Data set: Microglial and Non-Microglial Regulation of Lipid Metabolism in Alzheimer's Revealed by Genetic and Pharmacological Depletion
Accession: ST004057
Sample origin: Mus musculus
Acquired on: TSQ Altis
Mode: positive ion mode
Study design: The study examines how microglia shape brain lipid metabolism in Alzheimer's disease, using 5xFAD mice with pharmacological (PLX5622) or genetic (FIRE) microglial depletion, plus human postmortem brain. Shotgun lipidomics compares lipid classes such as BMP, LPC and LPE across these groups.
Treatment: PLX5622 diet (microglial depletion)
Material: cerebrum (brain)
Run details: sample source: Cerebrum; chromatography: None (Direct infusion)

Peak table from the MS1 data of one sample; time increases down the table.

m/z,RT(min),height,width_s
867.0,6.97,2.2e5,135
825.6,6.99,3.5e5,341
895.8,6.99,2.8e5,128
916.5,6.99,2.4e5,171
651.4,7.00,2.6e5,160
979.8,7.00,2.2e5,161
892.8,9.02,2.3e5,139
944.1,9.02,2.3e5,155
942.8,9.02,2.3e5,140
994.9,9.02,2.3e5,133
746.6,9.04,1.2e6,175
745.7,9.04,3.7e5,133
465.2,9.04,3.1e5,60
403.2,9.04,2.6e5,60
985.8,9.04,2.3e5,155
955.6,9.04,2.2e5,173
919.7,9.04,2.2e5,165
826.7,9.07,3.8e5,156
888.5,9.07,2.4e5,140
879.3,9.07,2.3e5,136
966.2,9.07,2.2e5,147
688.9,9.09,3.1e5,176
899.9,9.09,2.3e5,134
528.3,9.11,2.7e5,42
871.4,9.13,3.2e5,14
989.2,9.13,2.2e5,174
954.8,9.15,2.2e5,148
710.2,9.17,7.5e5,9
729.1,9.17,2.4e5,146
943.1,9.17,2.3e5,12
601.3,9.20,3.3e5,176
595.3,9.20,2.7e5,60
947.1,9.20,2.4e5,173
719.2,9.20,2.3e5,17
604.5,9.20,2.3e5,190
921.5,9.20,2.3e5,156
908.6,9.20,2.2e5,240
893.3,9.22,2.3e5,149
967.8,9.24,2.4e5,31
883.5,9.24,2.3e5,177
745.3,9.26,3.5e5,164
687.1,9.26,2.6e5,149
910.6,9.26,2.2e5,9
730.4,9.28,5.8e5,10
508.3,9.28,2.3e5,52
991.0,9.31,2.6e5,179
690.2,9.31,2.5e5,191
691.7,9.35,3.0e5,26
985.8,9.35,2.5e5,17
888.8,9.35,2.3e5,14
823.2,9.37,4.2e5,8
952.7,9.39,2.2e5,168
880.3,9.41,2.8e5,162
894.9,9.41,2.7e5,165
707.0,9.41,2.4e5,13
940.2,9.41,2.3e5,18
925.5,9.41,2.3e5,39
432.2,9.41,2.2e5,60
827.3,9.44,2.8e5,10
938.5,9.44,2.4e5,33
891.1,9.46,2.3e5,14
970.5,9.48,2.6e5,192
874.8,9.48,2.4e5,29
852.0,9.50,2.7e5,8
957.7,9.50,2.3e5,358
991.9,9.50,2.3e5,320
898.7,9.52,3.0e5,10
599.4,9.52,2.7e5,18
876.5,9.52,2.5e5,25
905.2,9.52,2.3e5,29
730.3,9.54,4.9e5,8
857.0,9.54,3.3e5,12
405.2,9.54,3.1e5,60
691.0,9.54,2.9e5,17
876.8,9.54,2.7e5,22
906.4,9.54,2.5e5,33
875.8,9.54,2.3e5,12
369.2,9.57,2.9e5,60
969.0,9.57,2.8e5,18
999.4,9.57,2.6e5,163
875.5,9.57,2.5e5,172
889.6,9.57,2.5e5,347
869.1,9.57,2.4e5,26
947.7,9.57,2.3e5,158
972.1,9.59,2.9e5,35
968.4,9.59,2.3e5,304
826.3,9.61,3.7e5,13
823.8,9.61,3.7e5,14
745.1,9.61,3.5e5,18
954.4,9.61,2.4e5,31
595.6,9.61,2.3e5,21
885.7,9.63,2.7e5,23
575.3,9.63,2.4e5,214
545.3,9.63,2.2e5,161
899.4,9.65,4.7e5,10
712.5,9.65,3.5e5,380
866.5,9.65,3.2e5,197
667.5,9.65,2.6e5,171
887.4,9.65,2.5e5,171
719.9,9.65,2.4e5,17
